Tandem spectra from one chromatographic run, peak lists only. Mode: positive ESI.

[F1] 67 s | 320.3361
peaks <- data.frame(mz_values = c(160.9565, 161.9287, 177.0529, 181.0567, 189.9905, 272.0767, 274.0645, 284.1820, 290.0510, 291.0311, 293.0079, 301.0676, 302.1644, 303.0378),
  intensity_values = c(5, 17, 4, 6, 16, 12, 5, 5, 100, 7, 4, 20, 10, 10))

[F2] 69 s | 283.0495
peaks <- data.frame(mz_values = c(139.0163, 150.0558, 153.9563, 180.0794, 181.0189, 182.0272, 183.0636, 184.9979, 247.1801, 263.1914, 263.9852, 265.1300, 265.9919, 271.9906),
  intensity_values = c(20, 18, 13, 39, 68, 16, 18, 20, 47, 21, 22, 100, 14, 14))

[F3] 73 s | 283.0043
peaks <- data.frame(mz_values = c(157.1156, 163.1023, 180.0937, 181.0414, 182.0288, 183.0041, 184.9975, 221.1775, 236.1315, 247.1525, 263.1201, 263.9893, 265.1308, 266.0588),
  intensity_values = c(13, 12, 55, 93, 26, 14, 12, 13, 14, 64, 49, 46, 100, 22))

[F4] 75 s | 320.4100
peaks <- data.frame(mz_values = c(161.9352, 177.0841, 181.0003, 189.9439, 191.1161, 237.1249, 272.0605, 288.9556, 289.1024, 290.0764, 291.0429, 300.9905, 303.0164, 318.8536),
  intensity_values = c(20, 3, 6, 10, 4, 3, 3, 4, 3, 100, 12, 7, 6, 3))

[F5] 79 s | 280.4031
peaks <- data.frame(mz_values = c(147.9821, 149.9557, 153.0592, 154.0588, 180.0157, 181.0228, 182.0243, 184.0491, 245.1604, 248.0562, 249.0873, 252.0610, 261.1407, 262.0328),
  intensity_values = c(4, 2, 13, 2, 100, 9, 12, 3, 3, 5, 2, 3, 4, 2))

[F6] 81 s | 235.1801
peaks <- data.frame(mz_values = c(121.1614, 123.0774, 151.1154, 175.0458, 189.0678, 189.9911, 191.1076, 193.0340, 204.0010, 205.0344, 210.9809, 215.8836, 216.1696, 217.0925),
  intensity_values = c(20, 11, 12, 90, 19, 14, 15, 100, 9, 11, 25, 12, 20, 81))

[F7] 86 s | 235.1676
peaks <- data.frame(mz_values = c(109.0368, 137.1064, 139.1158, 150.9917, 170.9906, 175.0012, 189.0064, 193.0294, 207.0937, 210.9596, 213.8220, 216.0882, 216.9794, 217.1003),
  intensity_values = c(18, 12, 14, 33, 15, 100, 26, 59, 23, 78, 19, 26, 71, 24))

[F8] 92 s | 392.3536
peaks <- data.frame(mz_values = c(148.9927, 164.0284, 166.9464, 208.0697, 248.0782, 267.1630, 268.1335, 279.0114, 306.9975, 335.1455, 370.6662, 373.1469, 374.0183, 374.9911),
  intensity_values = c(30, 22, 21, 53, 86, 35, 89, 37, 37, 23, 22, 40, 100, 61))

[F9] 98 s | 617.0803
peaks <- data.frame(mz_values = c(290.0977, 319.3404, 320.0574, 321.0738, 357.9281, 419.9561, 428.7412, 435.0894, 457.0598, 529.8223, 554.4642, 569.7864, 570.8251, 597.9113),
  intensity_values = c(14, 4, 100, 24, 4, 3, 3, 5, 4, 5, 5, 5, 4, 6))

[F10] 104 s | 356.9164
peaks <- data.frame(mz_values = c(211.0087, 213.1091, 216.9671, 218.0164, 263.1845, 319.0489, 321.0534, 321.9704, 326.0945, 337.0968, 337.9728, 339.0788, 339.3170, 340.0968),
  intensity_values = c(10, 74, 18, 10, 10, 15, 100, 13, 25, 30, 13, 98, 17, 16))

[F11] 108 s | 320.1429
peaks <- data.frame(mz_values = c(160.9814, 161.9810, 181.0251, 189.9731, 210.9851, 240.9857, 265.0063, 272.1202, 290.0489, 291.1141, 299.9962, 301.0164, 302.0704, 303.0420),
  intensity_values = c(7, 21, 8, 14, 17, 8, 7, 8, 100, 10, 10, 42, 13, 13))

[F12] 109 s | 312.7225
peaks <- data.frame(mz_values = c(109.1266, 155.9648, 162.0746, 166.9589, 219.1176, 255.1161, 256.0125, 271.0198, 275.0890, 277.0254, 281.0981, 293.0172, 294.0522, 294.9970),
  intensity_values = c(6, 4, 3, 11, 4, 4, 13, 4, 4, 6, 5, 100, 17, 13))

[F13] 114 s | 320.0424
peaks <- data.frame(mz_values = c(161.9429, 211.0532, 212.1004, 229.0220, 241.0289, 246.9681, 272.0356, 283.0483, 289.0886, 290.0560, 291.0693, 300.1090, 301.0844, 302.0261),
  intensity_values = c(22, 26, 8, 10, 9, 10, 9, 25, 11, 78, 12, 9, 100, 24))

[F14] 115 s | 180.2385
peaks <- data.frame(mz_values = c(147.9473, 149.9897, 153.0486, 158.8968, 161.8545),
  intensity_values = c(8, 100, 23, 82, 16))

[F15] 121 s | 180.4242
peaks <- data.frame(mz_values = c(116.9766, 123.0201, 147.9281, 148.8344, 150.0219, 152.8964, 153.1615, 158.8580, 161.8947),
  intensity_values = c(16, 16, 61, 21, 100, 54, 19, 57, 14))

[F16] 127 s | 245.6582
peaks <- data.frame(mz_values = c(103.0211, 120.0304, 151.0843, 160.9591, 170.0528, 189.2096, 199.0531, 201.0254, 202.8969, 212.1213, 217.2771, 218.1156, 220.9126, 226.9591),
  intensity_values = c(15, 100, 6, 7, 6, 6, 13, 7, 5, 5, 18, 8, 9, 18))

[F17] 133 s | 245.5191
peaks <- data.frame(mz_values = c(119.0842, 120.0957, 133.0844, 144.9854, 151.1470, 155.0219, 174.9905, 182.9595, 186.0738, 209.9596, 217.1010, 227.0952, 228.0463, 229.1780),
  intensity_values = c(16, 100, 10, 10, 13, 9, 9, 14, 9, 10, 40, 48, 25, 14))

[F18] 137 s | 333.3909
peaks <- data.frame(mz_values = c(112.1000, 113.1141, 177.9707, 186.8968, 213.0220, 271.0649, 272.0329, 288.0376, 289.0544, 297.0991, 299.9828, 314.2518, 315.1335, 316.0409),
  intensity_values = c(60, 8, 4, 5, 15, 100, 18, 4, 16, 8, 6, 22, 32, 9))

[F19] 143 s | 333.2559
peaks <- data.frame(mz_values = c(112.0934, 113.1017, 169.1226, 213.0510, 222.0557, 271.0621, 272.0622, 289.0584, 297.1115, 300.1009, 313.2216, 314.2719, 315.0591, 316.0483),
  intensity_values = c(64, 5, 4, 21, 6, 100, 29, 12, 6, 8, 37, 9, 31, 7))

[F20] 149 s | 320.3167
peaks <- data.frame(mz_values = c(161.9735, 179.8691, 180.9681, 189.9984, 256.9905, 272.0378, 282.9984, 290.1248, 291.0626, 297.7408, 301.0536, 302.0531, 303.0087, 303.9348),
  intensity_values = c(12, 5, 6, 25, 5, 5, 9, 100, 16, 7, 24, 11, 9, 5))

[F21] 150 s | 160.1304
peaks <- data.frame(mz_values = c(114.9672, 132.1156, 140.8774, 141.7695),
  intensity_values = c(14, 71, 100, 7))

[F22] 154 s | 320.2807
peaks <- data.frame(mz_values = c(154.0218, 162.0118, 162.9609, 180.9761, 190.0305, 234.0843, 251.0939, 268.9593, 277.0482, 290.0967, 291.1135, 301.0975, 302.0007, 303.0603),
  intensity_values = c(4, 27, 6, 10, 12, 4, 4, 6, 4, 100, 15, 14, 11, 5))

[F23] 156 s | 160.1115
peaks <- data.frame(mz_values = c(141.9370),
  intensity_values = c(100))

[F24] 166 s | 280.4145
peaks <- data.frame(mz_values = c(119.9909, 147.0393, 148.0256, 149.9816, 153.0262, 180.0591, 181.0268, 182.0369, 236.9857, 247.9842, 251.8346, 252.1333, 262.0648, 263.1136),
  intensity_values = c(4, 14, 5, 3, 13, 100, 7, 13, 2, 5, 2, 2, 3, 5))

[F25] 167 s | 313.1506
peaks <- data.frame(mz_values = c(137.0293, 147.1168, 169.1058, 176.8926, 199.9165, 200.8699, 214.0746, 232.8967, 256.0615, 277.1685, 292.9456, 295.0453, 296.0448, 296.9844),
  intensity_values = c(23, 25, 41, 23, 36, 29, 31, 22, 95, 23, 52, 100, 50, 24))

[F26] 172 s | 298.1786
peaks <- data.frame(mz_values = c(147.9686, 153.0242, 180.0353, 181.0542, 182.1104, 185.0053, 261.0905, 278.0810, 279.0795, 280.0408, 281.0561),
  intensity_values = c(2, 7, 68, 4, 3, 2, 2, 4, 12, 100, 8))

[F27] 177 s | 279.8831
peaks <- data.frame(mz_values = c(120.0468, 121.1002, 139.0941, 147.0707, 148.0894, 153.0897, 180.0137, 182.0809, 249.0048),
  intensity_values = c(3, 2, 2, 100, 11, 4, 60, 9, 3))

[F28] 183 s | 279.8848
peaks <- data.frame(mz_values = c(119.9835, 123.0209, 147.0610, 148.0027, 152.9391, 178.0970, 180.0257, 181.0150, 182.0235, 247.9977, 249.0525, 252.0857, 261.1356, 262.0351),
  intensity_values = c(5, 3, 56, 13, 7, 4, 100, 3, 10, 3, 4, 9, 7, 5))

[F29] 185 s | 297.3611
peaks <- data.frame(mz_values = c(148.0217, 153.0418, 154.0655, 167.0125, 180.0139, 182.0115, 184.9881, 231.1338, 250.1256, 252.0699, 261.8742, 279.0937, 279.3059, 280.0326),
  intensity_values = c(5, 37, 4, 13, 100, 6, 9, 3, 4, 6, 4, 11, 6, 91))

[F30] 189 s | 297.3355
peaks <- data.frame(mz_values = c(147.9982, 153.0589, 167.0103, 180.0120, 182.0399, 184.9832, 213.0774, 230.0378, 243.1665, 252.1104, 259.8995, 278.0551, 279.1080, 279.9786),
  intensity_values = c(3, 14, 3, 100, 5, 5, 2, 6, 2, 4, 3, 2, 15, 67))

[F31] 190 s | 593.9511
peaks <- data.frame(mz_values = c(295.0471, 295.9617, 297.0571, 298.1625, 320.0969, 321.1420, 388.1716, 495.9997, 530.0345, 532.1039, 575.1880, 575.8862, 576.0958, 576.9255),
  intensity_values = c(10, 7, 100, 11, 24, 9, 8, 8, 24, 17, 14, 14, 7, 9))

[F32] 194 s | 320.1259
peaks <- data.frame(mz_values = c(150.0169, 162.0203, 180.9978, 190.0182, 234.0779, 260.0089, 271.9950, 288.0732, 290.0607, 291.0893, 300.0263, 301.0670, 302.0338, 302.9884),
  intensity_values = c(10, 8, 12, 17, 8, 8, 6, 12, 100, 7, 12, 16, 14, 9))

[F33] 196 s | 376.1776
peaks <- data.frame(mz_values = c(211.0622, 228.9908, 244.1016, 251.0633, 300.0388, 301.0715, 318.0333, 319.0974, 334.9246, 339.0626, 354.1105, 357.0781, 358.1101, 359.0648),
  intensity_values = c(5, 6, 5, 13, 71, 19, 39, 9, 5, 5, 5, 16, 100, 34))

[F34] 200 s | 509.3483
peaks <- data.frame(mz_values = c(209.0503, 288.1152, 320.0866, 371.1425, 389.0568, 447.1425, 448.1010, 465.1350, 466.0952, 477.1591, 490.1272, 491.1129, 492.0790, 493.1114),
  intensity_values = c(19, 100, 13, 13, 41, 75, 19, 20, 14, 51, 13, 49, 13, 16))

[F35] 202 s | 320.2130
peaks <- data.frame(mz_values = c(161.9399, 165.0807, 168.9282, 189.9813, 271.9853, 273.1143, 290.0595, 291.0414, 297.7925, 300.0793, 301.0097, 301.3389, 302.0665, 303.0557),
  intensity_values = c(25, 13, 8, 16, 40, 12, 100, 12, 9, 22, 11, 11, 23, 12))

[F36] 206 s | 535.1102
peaks <- data.frame(mz_values = c(272.0096, 290.0716, 331.0359, 373.0846, 391.1693, 397.0576, 475.0904, 476.0937, 493.1122, 499.0518, 516.1450, 517.0747, 518.0968, 519.0925),
  intensity_values = c(3, 3, 4, 10, 3, 5, 17, 4, 10, 4, 7, 100, 35, 6))

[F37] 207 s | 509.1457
peaks <- data.frame(mz_values = c(270.8628, 288.0936, 348.2791, 389.1494, 423.0430, 447.0451, 459.0458, 463.0860, 475.0696, 489.1714, 490.0798, 491.0384, 492.0491, 493.0655),
  intensity_values = c(36, 45, 33, 58, 99, 56, 43, 33, 39, 34, 90, 85, 100, 78))

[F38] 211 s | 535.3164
peaks <- data.frame(mz_values = c(272.0402, 290.1182, 373.1000, 374.1266, 475.1332, 476.1169, 493.0571, 494.2066, 499.1455, 516.2885, 517.0995, 518.0621, 519.0243),
  intensity_values = c(5, 4, 4, 3, 11, 4, 8, 3, 3, 5, 100, 32, 8))

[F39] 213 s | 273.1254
peaks <- data.frame(mz_values = c(144.0226, 144.1863, 194.9865, 209.0804, 210.9548, 211.9188, 212.9864, 226.1219, 229.0784, 237.0111, 253.1188, 254.0564, 255.0391, 256.0627),
  intensity_values = c(8, 4, 8, 12, 5, 6, 7, 5, 5, 14, 26, 9, 100, 23))

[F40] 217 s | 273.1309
peaks <- data.frame(mz_values = c(144.1569, 150.0657, 160.9814, 183.9593, 194.9654, 209.0294, 225.8660, 227.1279, 231.0863, 244.9530, 252.9577, 254.0723, 255.0282, 256.0976),
  intensity_values = c(26, 18, 24, 21, 29, 17, 21, 40, 18, 34, 42, 38, 100, 24))

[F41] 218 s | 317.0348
peaks <- data.frame(mz_values = c(128.0799, 185.0256, 197.0316, 239.9282, 242.1267, 243.9857, 261.0348, 278.9864, 282.1796, 286.9846, 297.0335, 298.0493, 298.9928, 300.1049),
  intensity_values = c(34, 7, 100, 7, 9, 8, 9, 13, 13, 7, 33, 23, 8, 23))

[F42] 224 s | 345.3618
peaks <- data.frame(mz_values = c(169.0373, 170.0437, 313.0376, 314.0764, 327.0753),
  intensity_values = c(16, 2, 100, 15, 8))

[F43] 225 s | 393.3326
peaks <- data.frame(mz_values = c(216.0320, 217.0310, 234.0624, 249.0385, 300.0524, 301.0556, 333.1162, 342.9813, 357.0931, 361.0480, 374.0316, 375.1067, 376.0646, 376.9768),
  intensity_values = c(39, 4, 5, 6, 100, 22, 8, 7, 4, 30, 10, 56, 13, 7))

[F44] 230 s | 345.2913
peaks <- data.frame(mz_values = c(169.0478, 313.0541, 314.0473, 326.0900, 327.1050, 328.1852),
  intensity_values = c(12, 100, 19, 3, 14, 2))

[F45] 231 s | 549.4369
peaks <- data.frame(mz_values = c(304.0789, 331.0812, 373.1108, 457.1280, 475.1646, 489.2192, 499.0859, 500.1127, 507.1132, 508.1021, 517.1014, 518.0859, 531.1022, 532.0988),
  intensity_values = c(14, 10, 35, 8, 10, 6, 15, 6, 22, 8, 100, 29, 38, 6))

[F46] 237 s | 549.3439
peaks <- data.frame(mz_values = c(304.1226, 373.0800, 428.1692, 475.0922, 499.0868, 505.0202, 507.0395, 516.1121, 517.0984, 518.1276, 530.0614, 531.0913, 531.9692, 533.0454),
  intensity_values = c(10, 33, 10, 23, 11, 10, 21, 12, 100, 22, 26, 66, 20, 19))

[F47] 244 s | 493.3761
peaks <- data.frame(mz_values = c(257.1051, 272.0744, 290.1245, 331.0460, 355.1329, 356.1751, 373.1228, 374.1114, 457.1643, 475.0916, 476.0922, 477.1497),
  intensity_values = c(3, 11, 7, 20, 15, 2, 30, 8, 3, 100, 25, 3))

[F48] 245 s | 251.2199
peaks <- data.frame(mz_values = c(135.0280, 136.0012, 136.1770, 137.9773, 175.0124, 176.9701, 191.0227, 202.0533, 204.9705, 206.9824, 222.0928, 231.0923, 232.0790, 233.0523),
  intensity_values = c(6, 8, 6, 16, 12, 9, 9, 11, 16, 100, 24, 19, 31, 43))

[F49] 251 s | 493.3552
peaks <- data.frame(mz_values = c(272.0656, 290.0874, 331.0737, 332.0866, 355.0987, 356.0852, 373.1140, 374.1003, 475.1173, 476.0993, 477.0927),
  intensity_values = c(5, 5, 13, 3, 13, 3, 18, 3, 100, 28, 3))

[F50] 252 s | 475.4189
peaks <- data.frame(mz_values = c(211.0817, 239.0217, 256.0402, 272.0405, 273.0895, 331.0958, 337.1592, 355.0959, 356.0855, 357.0880, 457.1410, 459.0518),
  intensity_values = c(5, 9, 2, 23, 2, 8, 3, 100, 18, 7, 2, 2))

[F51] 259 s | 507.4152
peaks <- data.frame(mz_values = c(221.0493, 272.1159, 304.1212, 331.0970, 337.1432, 355.1359, 356.1252, 387.1113, 388.1027, 457.0709, 475.1040, 476.1054, 489.1191, 490.0995),
  intensity_values = c(7, 6, 17, 45, 7, 17, 5, 68, 15, 13, 100, 25, 22, 5))

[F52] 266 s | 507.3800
peaks <- data.frame(mz_values = c(211.0252, 272.1250, 304.0708, 331.1147, 332.0822, 355.1130, 369.1173, 387.1155, 388.1846, 457.1780, 475.1161, 476.1622, 489.1102, 490.1646),
  intensity_values = c(7, 7, 9, 54, 9, 18, 7, 39, 11, 10, 100, 20, 54, 16))

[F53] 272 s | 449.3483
peaks <- data.frame(mz_values = c(297.1337, 331.0957, 381.0733, 399.1130, 400.1254, 417.1311, 418.1255, 419.1264, 431.1603, 432.1432, 433.1519),
  intensity_values = c(3, 3, 4, 14, 3, 100, 26, 3, 47, 8, 3))

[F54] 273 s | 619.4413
peaks <- data.frame(mz_values = c(331.1333, 355.1411, 383.0708, 416.0719, 457.1129, 475.1316, 476.1177, 481.0595, 482.1113, 499.0930, 500.1192, 601.0923, 602.0815, 603.0604),
  intensity_values = c(13, 15, 9, 21, 8, 100, 19, 8, 8, 81, 21, 70, 21, 22))

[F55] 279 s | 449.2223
peaks <- data.frame(mz_values = c(295.1055, 327.1057, 331.0901, 332.0847, 381.1479, 399.1047, 415.1161, 416.1303, 417.1397, 418.1336, 429.0944, 430.0999, 431.1270, 432.1375),
  intensity_values = c(10, 29, 30, 12, 11, 16, 64, 24, 100, 29, 26, 14, 40, 14))

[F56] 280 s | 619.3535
peaks <- data.frame(mz_values = c(331.1049, 355.1426, 383.1065, 416.1709, 475.1099, 476.0633, 481.1427, 499.1273, 500.1194, 501.1570, 589.0815, 601.0771, 602.0842, 603.0936),
  intensity_values = c(15, 16, 5, 7, 56, 14, 10, 39, 13, 8, 6, 100, 39, 23))

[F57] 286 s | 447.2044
peaks <- data.frame(mz_values = c(211.0855, 242.1143, 244.0453, 325.1419, 326.1502, 327.1390, 328.1210, 331.0786, 369.1111, 397.0625, 415.0876, 416.1076, 427.0951, 429.1347),
  intensity_values = c(9, 14, 10, 37, 10, 47, 8, 39, 9, 10, 100, 24, 15, 32))

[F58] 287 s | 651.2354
peaks <- data.frame(mz_values = c(331.1024, 475.0922, 476.0855, 531.0986, 601.1347, 602.0215, 618.0862, 619.0842, 620.0788, 621.1093, 632.0585, 633.0798, 634.0729, 635.2021),
  intensity_values = c(6, 23, 6, 4, 10, 5, 5, 100, 29, 10, 7, 25, 15, 10))

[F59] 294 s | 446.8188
peaks <- data.frame(mz_values = c(161.0506, 209.1057, 211.0862, 242.1148, 325.1560, 326.1374, 327.1431, 331.0744, 397.0951, 415.0977, 416.0951, 427.1412, 428.1242, 429.1168),
  intensity_values = c(8, 9, 10, 22, 100, 16, 29, 37, 18, 58, 12, 38, 13, 17))

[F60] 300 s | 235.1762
peaks <- data.frame(mz_values = c(133.0440, 135.0598, 156.9908, 159.0514, 161.0791, 163.0512, 175.1111, 177.0220, 188.0664, 191.0186, 197.0220, 215.0835, 216.7744, 217.1420),
  intensity_values = c(5, 8, 5, 6, 13, 3, 12, 15, 4, 100, 3, 16, 4, 32))

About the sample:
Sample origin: Fungi
Acquired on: amaZon X
Preparation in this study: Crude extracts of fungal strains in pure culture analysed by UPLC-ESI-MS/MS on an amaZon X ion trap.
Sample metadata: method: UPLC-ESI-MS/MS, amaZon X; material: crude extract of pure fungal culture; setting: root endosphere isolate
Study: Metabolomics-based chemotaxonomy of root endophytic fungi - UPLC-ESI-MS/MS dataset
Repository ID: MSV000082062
